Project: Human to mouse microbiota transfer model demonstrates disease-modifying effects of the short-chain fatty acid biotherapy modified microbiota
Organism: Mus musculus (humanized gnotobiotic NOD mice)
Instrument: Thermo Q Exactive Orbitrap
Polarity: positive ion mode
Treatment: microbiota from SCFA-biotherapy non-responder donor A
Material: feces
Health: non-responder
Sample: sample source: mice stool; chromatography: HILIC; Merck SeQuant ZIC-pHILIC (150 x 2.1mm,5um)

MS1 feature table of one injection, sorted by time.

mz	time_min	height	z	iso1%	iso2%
194.6321	12.07	1.2e6	-	-	-
187.1165	12.07	1.1e6	-	-	-
389.2121	12.08	1.5e6	-	-	-
454.1925	12.08	1.5e6	-	-	-
246.0606	12.08	1.4e6	-	-	-
304.1874	12.08	1.4e6	-	-	-
295.0921	12.08	1.1e6	-	-	-
363.1401	12.10	2.7e6	-	-	-
217.1552	12.10	1.9e6	-	-	-
226.1190	12.10	1.5e6	-	-	-
375.1885	12.10	1.0e6	-	-	-
168.0660	12.11	4.9e6	-	-	-
347.2295	12.11	2.1e6	-	-	-
130.6024	12.11	1.1e6	-	-	-
144.6055	12.11	1.1e6	-	-	-
209.0539	12.11	1.1e6	-	-	-
240.1434	12.13	3.8e6	-	-	-
225.0744	12.13	1.2e6	-	-	-
279.1320	12.14	3.1e6	-	-	-
235.1087	12.14	2.1e6	-	-	-
310.1295	12.14	1.6e6	-	-	-
325.1011	12.14	1.5e6	-	-	-
211.1447	12.14	1.5e6	-	-	-
246.1090	12.16	5.4e6	-	-	-
304.1032	12.16	2.5e6	-	-	-
222.0877	12.16	1.2e6	-	-	-
325.1394	12.17	2.8e6	-	-	-
389.2390	12.17	2.0e6	-	-	-
159.0769	12.17	1.2e6	-	-	-
196.0611	12.19	4.2e6	-	-	-
287.1604	12.19	2.9e6	-	-	-
345.2250	12.19	2.2e6	-	-	-
397.1359	12.19	1.7e6	-	-	-
167.0919	12.19	1.1e6	-	-	-
181.0977	12.20	1.7e6	-	-	-
373.1726	12.20	1.2e6	-	-	-
404.1657	12.20	1.1e6	-	-	-
497.7582	12.22	2.6e6	2	51	-
214.1081	12.22	2.6e6	-	-	-
271.1410	12.22	2.5e6	-	-	-
255.0969	12.22	2.2e6	-	-	-
319.1324	12.22	1.3e6	-	-	-
147.0768	12.22	1.2e6	-	-	-
385.1611	12.22	1.2e6	-	-	-
203.1032	12.23	4.2e6	-	-	-
317.0845	12.23	1.2e6	-	-	-
421.1829	12.25	2.7e6	-	-	-
327.1544	12.25	2.6e6	1	24	-
402.2461	12.25	1.5e6	-	-	-
417.2458	12.25	1.5e6	-	-	-
341.1476	12.25	1.2e6	-	-	-
243.1457	12.25	1.1e6	-	-	-
702.4965	12.25	1.1e6	-	-	-
224.1134	12.26	4.4e6	-	-	-
296.1137	12.26	3.7e6	1	26	-
411.0573	12.26	3.3e6	-	-	-
318.0813	12.26	3.0e6	-	-	-
339.1540	12.26	2.9e6	-	-	-
289.1530	12.26	2.3e6	-	-	-
225.1240	12.26	1.4e6	-	-	-
338.1444	12.26	1.3e6	-	-	-
228.0331	12.26	1.3e6	-	-	-
203.1396	12.28	2.5e6	-	-	-
260.0770	12.28	1.1e6	-	-	-
382.1705	12.28	1.1e6	-	-	-
257.1134	12.29	2.8e6	-	-	-
309.1438	12.29	1.1e6	-	-	-
316.1525	12.29	1.1e6	-	-	-
204.1237	12.31	5.2e6	-	-	-
371.1949	12.31	2.7e6	-	-	-
388.2558	12.31	2.6e6	-	-	-
302.1220	12.31	1.2e6	-	-	-
280.1046	12.32	3.9e6	-	-	-
374.2397	12.32	2.7e6	-	-	-
193.0902	12.32	1.9e6	-	-	-
214.1191	12.32	1.6e6	-	-	-
411.1386	12.32	1.4e6	-	-	-
339.1178	12.32	1.3e6	-	-	-
360.1654	12.34	5.3e6	-	-	-
241.1296	12.34	4.5e6	-	-	-
492.1697	12.34	4.0e6	1	26	-
222.0767	12.34	1.4e6	-	-	-
410.1875	12.34	1.4e6	-	-	-
442.1924	12.34	1.3e6	-	-	-
176.5975	12.34	1.2e6	-	-	-
357.1790	12.35	4.5e6	-	-	-
340.1620	12.35	2.3e6	-	-	-
332.1707	12.35	1.7e6	-	-	-
402.1478	12.37	1.4e6	-	-	-
299.1218	12.40	3.6e6	-	-	-
247.1403	12.40	2.5e6	-	-	-
224.1286	12.40	2.0e6	-	-	-
194.1030	12.40	1.3e6	-	-	-
246.1235	12.40	1.2e6	-	-	-
239.0751	12.40	1.1e6	-	-	-
465.2106	12.40	1.1e6	-	-	-
291.1553	12.41	3.8e6	-	-	-
371.1442	12.41	2.7e6	-	-	-
605.1809	12.41	2.5e6	1	35	-
206.0665	12.41	2.5e6	-	-	-
